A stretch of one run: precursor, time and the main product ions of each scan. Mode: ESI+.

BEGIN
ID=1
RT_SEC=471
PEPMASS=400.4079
112.9563|445
115.0794|1000
171.1401|648
226.2504|352
269.1760|889
288.9221|685
302.2979|482
306.2801|870
331.2060|648
347.3316|685
348.9768|759
352.3947|519
353.3817|685
356.8586|611
361.2371|555
361.7215|241
363.8786|407
364.3875|445
368.7278|204
379.3322|593
382.4000|815
383.3354|611
386.2441|574
386.4553|445
390.7083|148
397.7702|389
END

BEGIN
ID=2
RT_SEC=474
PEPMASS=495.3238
158.0256|126
165.0858|158
226.9523|590
241.1044|171
243.9436|108
288.9145|189
309.1947|99
332.1801|135
335.2998|135
374.1314|162
377.2021|162
383.2603|198
429.2391|86
450.2523|167
451.3070|221
453.2431|140
457.3285|203
458.3549|176
471.3094|162
475.3755|176
490.1253|171
490.2355|140
492.2515|221
492.9008|189
493.2500|113
493.3381|135
495.3297|1000
END

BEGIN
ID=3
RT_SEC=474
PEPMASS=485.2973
211.1407|72
212.1020|60
239.2320|54
243.1203|48
281.2191|75
299.2559|67
309.2785|47
322.7546|89
323.2983|66
339.2069|89
403.2297|151
420.9823|78
425.2483|57
434.3341|104
443.3022|57
453.2979|61
466.7659|54
469.3538|102
476.8214|61
477.8998|63
477.9872|98
478.3394|122
482.3263|67
483.3191|60
485.3016|1000
END

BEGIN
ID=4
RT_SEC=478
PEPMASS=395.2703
158.9729|667
197.0764|756
308.1845|1000
313.1739|845
321.2979|600
351.1846|578
353.2826|912
354.1898|845
354.2910|622
377.3379|689
393.2192|889
393.2837|845
END

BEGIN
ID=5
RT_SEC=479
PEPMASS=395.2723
118.9849|323
124.9679|293
128.9619|331
131.0087|301
135.0511|286
139.9992|323
169.0140|278
174.9940|263
231.0685|323
271.1220|241
284.3289|271
285.8412|331
301.2084|293
308.1845|301
313.1647|459
315.1612|248
316.1812|241
331.2128|346
349.1957|323
350.3161|263
351.2779|233
354.1861|368
367.2039|256
380.3868|278
382.3769|384
393.2139|609
393.2599|301
395.2773|1000
END

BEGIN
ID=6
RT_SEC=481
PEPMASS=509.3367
97.0709|551
108.8524|654
145.9991|487
177.1280|667
211.1297|564
211.1818|615
215.1862|449
221.9716|462
227.1223|487
239.2378|1000
257.2446|680
257.2963|770
259.8182|641
275.2573|513
313.2700|539
406.9161|500
419.0418|500
427.3361|885
444.0202|603
448.9070|539
453.3253|449
466.3201|487
467.3221|615
468.3208|564
500.8210|680
507.3354|654
507.3666|526
507.4438|628
END

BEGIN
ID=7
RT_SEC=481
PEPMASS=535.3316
111.0646|292
149.0571|308
153.0911|367
165.1654|242
183.1032|333
203.1835|250
215.1483|425
239.0910|300
279.2200|308
280.2295|308
304.0200|317
312.8669|358
334.1717|167
365.8781|450
384.9346|242
455.3609|258
465.3235|284
467.3264|417
470.2610|267
489.9898|317
490.4217|275
494.3435|250
532.3661|667
532.4439|242
532.5352|408
532.8152|308
533.3564|1000
533.7031|192
END

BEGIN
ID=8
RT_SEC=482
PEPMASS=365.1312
99.1110|42
104.9568|46
113.9673|43
189.9335|32
237.9104|59
238.8446|68
243.0896|53
284.6947|46
344.8612|76
360.8960|33
363.2896|108
365.1358|1000
END

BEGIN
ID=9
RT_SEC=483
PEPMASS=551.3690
144.0765|220
232.1314|216
276.1425|211
313.3137|190
366.2660|216
388.7820|267
408.2374|224
416.0316|203
439.2492|207
439.7561|177
440.7835|233
441.3561|194
489.4252|211
515.3465|177
516.3726|250
518.3344|642
518.8480|302
519.3688|259
531.1304|198
540.3762|185
547.8416|233
548.3380|1000
548.8429|440
549.3380|444
549.3958|224
549.7999|211
549.8577|203
551.3730|707
END

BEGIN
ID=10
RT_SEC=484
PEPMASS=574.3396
81.1148|48
255.1203|49
265.1709|50
275.7957|46
307.1512|56
318.0775|53
401.2388|46
457.2867|55
461.2663|50
495.7249|71
537.4430|48
539.7433|50
540.3531|1000
540.5204|59
540.6453|52
540.8521|710
541.0665|53
541.3623|166
541.8476|59
541.8831|58
548.3409|52
562.7330|67
569.1013|48
570.8526|83
571.3575|57
571.3854|67
571.6538|47
572.6841|76
END

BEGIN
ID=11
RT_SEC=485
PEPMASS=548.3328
142.9489|116
218.0922|95
232.1287|127
246.1561|90
247.1001|124
249.1567|103
410.2673|124
411.2233|95
412.2087|113
416.9826|108
421.2202|95
439.2393|121
462.3912|156
463.3162|116
491.3431|106
506.3278|127
509.9035|111
517.3416|90
518.3432|1000
518.8370|578
527.3307|116
529.3299|148
538.8697|135
545.1368|95
545.3470|111
546.3374|127
548.3409|530
END

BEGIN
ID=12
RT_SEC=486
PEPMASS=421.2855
104.9344|831
114.0842|185
145.9412|585
173.0065|616
201.0554|631
228.1520|539
260.1703|477
267.7015|539
277.2120|662
282.1482|646
325.3418|739
327.1573|708
333.1969|493
339.1891|616
342.3341|539
354.2534|462
361.0133|739
383.2529|185
387.4412|139
389.3672|139
400.7442|477
405.3493|585
405.7562|231
406.3658|539
414.9770|600
419.2777|1000
END

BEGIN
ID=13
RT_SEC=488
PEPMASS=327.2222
95.9640|747
135.1134|533
172.1461|760
224.2334|520
248.2334|480
250.2475|653
266.2605|1000
283.2588|493
284.2969|573
287.2692|280
289.2189|240
311.1189|453
325.1980|693
325.2732|573
END

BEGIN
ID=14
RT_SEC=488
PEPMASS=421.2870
159.0706|231
216.9140|300
267.1413|169
275.0783|288
327.2361|363
331.7557|225
331.9153|394
351.2586|225
353.2609|156
380.3201|137
384.7188|119
416.2708|106
419.1426|137
419.2728|275
419.3342|219
421.2930|1000
END

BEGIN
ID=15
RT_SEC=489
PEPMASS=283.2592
93.0656|589
97.1061|611
107.0902|456
111.0771|444
111.1148|389
125.0983|922
129.0907|456
139.1174|544
151.1491|378
153.1303|467
163.1684|333
164.1513|444
165.1601|522
172.1176|500
177.1640|489
181.1609|611
191.1066|478
191.1753|456
199.1831|1000
205.0971|322
205.1940|511
213.1877|433
223.2125|411
247.2426|844
248.2497|489
254.1863|289
265.1707|333
281.1304|700
END

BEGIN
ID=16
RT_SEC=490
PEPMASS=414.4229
136.1241|162
165.1192|136
207.1373|184
239.1585|122
270.0023|48
296.1793|162
310.1091|103
313.2997|118
315.1979|44
374.9407|41
377.2721|96
378.4056|114
381.3228|85
381.3539|100
396.3656|111
396.4181|299
397.4222|236
398.2023|100
398.2381|52
398.3203|122
399.3828|41
411.8407|41
414.4248|1000
END

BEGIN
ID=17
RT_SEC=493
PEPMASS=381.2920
103.0452|73
121.9012|51
123.0819|54
161.0580|37
199.2343|55
200.8670|52
223.1003|73
239.1161|54
240.1328|73
258.7867|87
282.2393|42
283.8499|96
289.1830|78
298.8064|75
305.1912|45
315.2415|64
316.1254|72
340.8637|52
351.8722|76
374.1984|34
376.0526|28
378.7360|58
379.1544|58
379.2319|42
381.2961|1000
END

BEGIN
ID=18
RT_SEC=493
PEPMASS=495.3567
226.9484|1000
289.9044|385
294.1422|518
305.7965|458
327.2303|398
329.0619|554
339.1828|458
353.4196|506
358.8922|301
369.9025|349
379.2668|373
379.8678|506
380.1666|554
381.2937|590
382.3024|506
399.2448|325
409.0758|373
430.8753|434
443.0109|494
454.4321|578
455.3065|337
459.8066|434
461.3187|446
462.9103|530
479.3302|578
481.3368|446
492.3727|494
493.3625|421
END

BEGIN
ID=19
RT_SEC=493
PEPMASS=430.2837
115.8880|349
153.0963|398
158.9633|398
201.1266|320
205.1519|320
213.1158|379
226.9507|1000
255.0573|320
275.2909|408
294.9454|379
311.2747|252
312.2904|476
337.2831|291
362.9250|379
365.1483|272
366.1416|369
382.3195|320
382.8256|262
382.9697|349
383.9207|243
384.7791|194
387.7834|320
413.3580|349
415.3311|252
427.2021|330
427.2761|311
END

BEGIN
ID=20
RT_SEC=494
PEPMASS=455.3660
121.0982|638
143.1086|879
169.0972|586
197.9188|741
199.1359|724
201.1604|982
225.1651|655
226.9606|586
263.1206|758
311.2255|655
311.2992|690
313.2759|259
333.1942|896
367.6740|310
381.3121|741
384.3574|535
401.2874|517
420.3554|328
433.2291|827
435.2074|414
438.9690|517
440.3462|362
452.2834|1000
453.3124|672
453.3389|551
END

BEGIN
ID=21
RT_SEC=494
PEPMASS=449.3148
149.1351|804
152.9953|761
171.1012|913
219.0902|696
292.7374|804
319.3964|1000
322.0555|978
330.3737|826
346.0460|435
381.2910|783
382.3077|696
383.3127|978
402.0612|457
421.2659|891
422.3655|804
444.3481|326
446.3677|848
447.3024|565
447.4035|304
END

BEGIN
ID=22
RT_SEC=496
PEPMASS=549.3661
98.0539|545
121.1023|429
129.0705|520
145.1010|558
155.0699|416
191.1865|545
254.1389|766
257.2483|403
259.0230|377
263.1782|481
274.1488|390
298.3379|429
311.2740|494
334.2516|299
337.6589|455
342.1908|416
372.2058|234
415.0421|558
439.3227|273
480.0571|312
531.3328|558
534.4203|338
538.7079|377
539.4242|273
546.3432|338
546.8271|455
547.3620|1000
547.3997|520
END

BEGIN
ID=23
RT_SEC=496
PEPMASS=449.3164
139.1503|15
148.9526|96
204.1119|105
210.9879|44
334.2298|99
337.1105|85
350.7895|26
379.0566|114
379.2271|93
381.2336|125
381.2994|96
381.7779|47
382.3069|102
383.3077|93
411.1748|76
429.3407|134
432.1104|64
446.4348|64
446.5063|17
447.1921|134
447.3282|134
449.3185|1000
END

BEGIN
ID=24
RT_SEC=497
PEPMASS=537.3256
165.0528|614
194.2230|400
226.9663|886
307.1862|457
327.2549|629
332.9139|414
348.3187|443
355.2621|386
379.2466|414
415.8008|400
424.1132|514
424.2731|457
433.2698|643
455.2334|571
471.2412|414
493.3438|543
503.3094|357
517.3824|514
521.3968|457
526.3349|571
528.3906|371
534.3657|514
534.8531|357
535.3637|1000
535.4260|600
END

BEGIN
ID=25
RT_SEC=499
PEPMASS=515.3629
119.0849|580
148.0698|493
149.1397|406
161.1335|521
169.0607|493
184.8796|377
187.1489|637
191.1838|609
192.1786|435
336.2852|377
365.2159|449
375.3034|609
379.1187|449
395.3302|493
402.9031|724
412.3421|406
437.3371|594
438.3430|536
449.1558|449
475.3808|739
481.4013|493
497.3848|1000
497.4503|594
499.2899|420
509.4184|493
512.3154|565
512.3740|493
513.3476|623
END

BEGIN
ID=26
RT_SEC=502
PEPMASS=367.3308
105.0365|114
107.0842|81
174.9889|66
216.9827|106
227.1823|100
243.2079|72
247.2472|66
255.2094|51
256.2215|119
257.8105|95
276.1000|91
299.2635|76
306.2381|89
321.9478|53
323.7896|61
333.6989|91
358.3940|102
365.0487|89
365.0867|47
365.1378|1000
365.3492|53
365.7068|44
367.3357|244
END

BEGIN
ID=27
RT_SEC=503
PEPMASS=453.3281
117.0756|160
122.9602|113
147.1243|174
153.0934|174
161.1283|150
212.1488|136
228.2122|48
248.1680|164
250.8876|113
252.8776|143
268.2197|133
289.6936|147
312.3037|119
313.2752|99
316.2130|160
333.7278|116
356.0991|181
362.9220|109
411.1748|133
427.3573|99
451.2333|130
451.3316|136
451.3728|119
453.3338|1000
END

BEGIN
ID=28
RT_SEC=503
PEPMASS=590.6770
184.8362|94
198.9951|70
232.1680|96
277.1625|90
281.1663|74
381.2064|72
393.3679|87
412.3783|72
428.9511|81
430.7585|85
456.2317|108
456.7505|78
567.8768|81
568.0194|1000
568.3568|679
568.4603|78
568.6907|321
568.8116|76
569.0316|227
569.3576|90
580.3762|83
587.4135|292
587.4943|79
587.6149|76
588.0299|79
588.1216|76
588.4234|262
588.6932|188
END

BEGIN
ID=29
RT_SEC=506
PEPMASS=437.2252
80.0856|41
123.0773|23
184.8823|53
187.1490|80
252.8905|37
263.1784|44
266.1573|34
313.3037|64
319.7340|57
341.2932|55
353.1384|55
368.8385|36
374.9913|59
388.8338|85
389.8510|48
395.2969|96
405.1115|91
411.2033|25
414.9776|84
419.0745|48
419.3842|59
420.3793|78
432.7523|23
435.2068|84
435.2442|87
435.3209|68
435.3522|71
437.2310|1000
END

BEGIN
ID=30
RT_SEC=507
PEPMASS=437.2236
105.9522|79
109.1016|64
127.0747|69
148.0115|62
170.8847|10
177.1172|56
195.1309|62
234.0702|52
252.8617|41
270.3392|82
335.1908|44
344.8281|47
396.6893|26
407.9884|69
420.3788|61
421.3588|31
422.8227|16
431.7379|44
435.2727|61
435.3101|105
435.3375|72
437.2296|1000
END

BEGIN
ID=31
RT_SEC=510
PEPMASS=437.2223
203.1630|855
205.0482|250
235.1702|313
261.1986|750
281.0821|937
315.2997|604
321.8681|937
328.9337|438
385.7967|729
388.8598|521
395.2994|542
396.7689|1000
399.2665|813
435.1886|958
435.3101|500
END

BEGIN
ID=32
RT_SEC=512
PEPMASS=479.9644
180.1039|102
294.9023|89
296.9464|49
313.2391|55
380.2771|89
395.9091|82
397.3155|86
397.3519|89
402.8059|75
410.1411|64
437.2221|226
439.2505|69
447.1866|58
471.5335|89
472.9825|221
476.6733|106
477.3123|66
477.9473|133
478.2955|80
478.3347|62
479.9701|1000
END

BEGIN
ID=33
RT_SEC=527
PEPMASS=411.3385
230.9470|26
240.2305|22
243.2662|14
270.1523|14
279.7458|17
281.7735|15
303.1938|19
303.9359|20
304.2969|20
304.9256|15
311.2909|23
326.8473|19
340.8622|26
348.2102|15
351.3817|34
371.8940|34
381.4699|33
387.0255|13
388.2364|18
392.8304|11
394.7064|25
396.1985|23
403.7895|26
406.8468|10
408.1446|11
409.3061|25
411.3432|1000
END

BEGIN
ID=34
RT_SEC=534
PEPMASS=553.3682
95.0033|400
165.1958|283
204.0380|375
280.0524|225
283.2657|192
284.9129|283
298.9016|267
311.2877|342
379.1104|283
398.3928|233
404.9465|183
420.8743|350
456.3588|217
488.2679|292
509.9388|300
533.3757|200
534.4657|292
544.3625|383
550.4067|342
550.5515|233
550.6280|1000
550.7617|242
551.3738|508
551.4656|208
551.6281|641
END

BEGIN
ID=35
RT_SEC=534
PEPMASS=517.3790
201.9962|287
226.9449|93
233.1210|347
242.9282|193
242.9561|193
293.7965|127
361.2628|207
367.1578|293
381.2976|220
422.8797|93
447.2757|273
448.0843|313
450.3285|187
464.8806|213
485.0188|153
499.3914|147
509.3277|360
512.6075|187
514.3665|300
515.3510|1000
515.4504|187
517.3801|413
END

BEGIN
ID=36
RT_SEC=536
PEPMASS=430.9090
104.9362|87
123.1099|59
157.0984|187
158.9618|429
159.0026|64
186.7972|242
188.1461|256
201.1622|128
226.9500|1000
227.0284|55
228.9548|110
236.1265|219
267.0922|187
294.9323|110
311.2934|269
312.3062|155
362.9299|644
365.1485|178
388.8598|137
425.3176|279
428.2844|178
428.3399|55
429.2260|237
429.3113|233
429.3739|155
END

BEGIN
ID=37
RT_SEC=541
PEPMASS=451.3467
141.9653|150
204.8122|127
212.2009|121
254.0848|197
257.0566|202
261.0302|312
272.9898|35
319.1964|254
337.8415|179
354.8117|202
381.2955|185
382.3060|179
402.4833|249
403.2943|185
413.1828|231
413.2737|139
429.4044|64
436.3707|272
437.3555|145
448.3078|150
448.7420|225
449.1806|150
449.3434|306
449.3604|185
449.3671|237
449.3999|266
449.4717|272
451.3498|1000
END

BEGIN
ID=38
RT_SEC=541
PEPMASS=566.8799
99.9251|212
135.0548|353
158.9628|218
226.9529|853
268.1609|282
283.2625|165
294.1652|218
294.9419|177
303.1631|335
308.1180|71
362.9256|1000
410.3153|118
430.9072|323
435.6838|100
452.1128|112
483.2673|182
532.4754|206
549.3149|182
554.0974|71
564.4002|135
564.4301|171
564.9396|194
565.3323|206
END

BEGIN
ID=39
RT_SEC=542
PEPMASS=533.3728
126.0001|87
201.0414|55
226.9462|170
226.9691|92
259.1478|64
284.9064|62
295.1526|108
331.9774|71
395.2143|92
420.8687|60
431.1550|87
435.4720|96
456.4908|48
468.0446|67
469.2856|53
469.7169|115
471.7897|46
477.3830|64
485.6592|103
496.5004|83
526.4897|69
530.3838|57
530.4245|71
531.2087|48
531.3414|67
531.3948|89
531.8655|101
533.3785|1000
END

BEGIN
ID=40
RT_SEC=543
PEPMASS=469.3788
147.1194|450
158.9680|1000
183.8795|400
220.1161|533
252.1502|566
260.0234|816
305.6809|533
309.1952|816
329.7691|717
333.2044|633
337.1909|717
350.8007|900
355.7011|633
374.9062|633
408.2580|650
413.8873|500
425.9062|517
425.9801|683
430.0731|433
434.7458|483
451.3517|633
456.8399|550
463.2433|416
466.3671|467
467.2957|650
467.3045|600
467.4036|416
467.8124|650
END

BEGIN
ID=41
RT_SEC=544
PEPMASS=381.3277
145.9413|574
165.1781|926
218.1304|592
228.0049|537
242.9223|630
243.9284|889
263.0232|518
350.2827|815
363.3392|889
370.1237|500
373.2086|1000
376.9592|111
377.1641|574
379.1380|592
END

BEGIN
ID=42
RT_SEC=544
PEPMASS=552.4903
109.8576|135
112.0695|124
142.8680|154
249.2258|142
250.2449|169
263.2280|157
268.2654|146
280.2658|180
281.2698|154
281.3165|131
298.2760|112
298.3508|333
314.2651|169
315.2653|112
339.1710|139
342.3049|135
376.1790|131
407.2934|127
484.2263|116
534.4800|243
535.4791|146
536.5067|124
549.4039|124
549.4366|150
549.6185|131
550.0479|150
550.4863|139
550.6239|1000
END

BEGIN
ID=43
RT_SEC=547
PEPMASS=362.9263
84.0518|204
92.9158|138
158.9657|880
160.1619|53
162.0110|120
164.0771|196
204.1545|58
223.2004|102
225.1434|98
226.9517|1000
227.9594|147
228.1878|129
228.9581|142
249.1594|204
252.9658|169
254.8782|173
361.2031|196
END

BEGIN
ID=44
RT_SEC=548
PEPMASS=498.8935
98.9863|182
158.9665|160
226.9536|1000
227.9629|133
229.1966|164
294.9444|409
294.9717|53
297.0023|62
320.8631|124
357.2645|182
357.3586|40
358.2697|138
358.3903|142
360.3276|142
362.0544|187
362.9283|271
411.3768|182
412.3705|253
430.9293|209
441.3401|173
455.3396|62
475.3895|62
495.8580|293
496.3259|151
496.4432|84
497.2640|129
END

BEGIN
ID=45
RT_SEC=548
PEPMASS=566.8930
123.9864|145
135.0582|164
158.9652|160
173.1507|160
226.9507|450
227.9659|202
228.8864|145
294.2680|206
294.9430|176
350.2047|156
362.9357|206
364.9270|153
404.3146|141
430.9119|1000
431.9137|229
455.3566|153
496.8646|179
498.9004|240
533.3720|149
563.3897|206
563.4842|164
564.2971|179
564.3481|336
564.4388|313
564.8555|492
564.9239|156
565.2573|172
565.3511|206
END

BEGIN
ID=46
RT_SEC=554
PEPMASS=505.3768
128.1181|727
145.9294|455
184.8905|439
199.1666|515
221.1185|288
226.9544|470
269.9733|500
277.1761|500
299.1880|515
367.1434|561
367.2654|348
388.8732|515
437.2523|455
440.2247|439
441.2953|621
441.3279|667
456.8489|561
458.9742|288
485.8092|515
489.4307|424
496.0977|1000
500.1445|348
502.4337|742
503.3723|364
END

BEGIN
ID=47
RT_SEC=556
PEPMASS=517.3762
148.8164|309
149.0690|585
158.9653|426
216.2090|255
226.9465|553
231.7373|362
233.1146|1000
234.1200|511
242.9251|426
243.9219|415
258.0083|319
269.2537|426
313.0530|255
321.3618|372
380.9068|362
451.2539|309
463.8683|362
475.4885|138
475.7055|362
497.0013|458
513.7753|213
514.0189|330
515.2244|372
515.3588|521
515.4775|160
515.5136|117
END

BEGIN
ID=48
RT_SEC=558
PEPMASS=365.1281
90.0018|200
133.9038|189
147.8515|211
158.8322|250
158.9669|1000
159.9705|233
181.8767|250
186.1261|117
194.8166|211
226.9496|878
227.9473|217
228.9527|206
344.7685|161
349.8984|139
362.1369|133
END

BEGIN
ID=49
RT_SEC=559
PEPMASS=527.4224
190.8977|53
225.1288|64
226.9535|69
226.9733|79
259.9111|52
317.9994|47
320.8629|63
347.9621|64
372.1136|47
392.1767|57
402.6832|52
417.7877|55
439.0140|61
439.2976|47
445.3715|71
458.3428|47
461.1167|66
485.5543|52
498.9206|64
499.2408|47
511.7343|74
524.3776|61
524.6603|80
524.6922|47
524.8660|115
525.2075|66
525.4031|209
527.4298|1000
END

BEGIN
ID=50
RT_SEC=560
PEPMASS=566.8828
90.9770|127
144.9212|175
154.1517|131
158.9617|294
171.7888|127
184.8930|175
207.0945|139
222.1939|127
226.9539|1000
227.9598|171
248.2276|167
263.2395|254
264.2714|159
282.9714|187
293.2308|159
294.9366|187
295.9843|143
346.8788|151
362.9282|793
430.9171|286
432.9258|135
498.8912|127
552.4979|167
553.4935|171
564.4107|194
564.4260|131
564.4406|222
565.3280|151
END

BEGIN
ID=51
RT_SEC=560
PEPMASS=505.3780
146.0760|492
190.9802|687
202.8970|477
225.1049|477
226.9422|149
233.1760|269
237.1437|641
243.0619|433
252.8742|522
255.2252|104
286.7775|1000
342.2386|462
369.1976|597
388.8374|492
420.8852|522
447.5288|567
465.3748|373
476.7311|716
502.5816|925
503.2735|119
503.3226|477
503.3737|687
END

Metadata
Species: Homo sapiens
Mass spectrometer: maXis
Study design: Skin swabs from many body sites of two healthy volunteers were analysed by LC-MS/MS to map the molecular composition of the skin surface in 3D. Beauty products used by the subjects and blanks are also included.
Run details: method: electrospray ionization (positive), C18 reverse phase, maXis Impact; clinical group: healthy; material: skin swab; extract: ethanol-water (1:1)
Dataset: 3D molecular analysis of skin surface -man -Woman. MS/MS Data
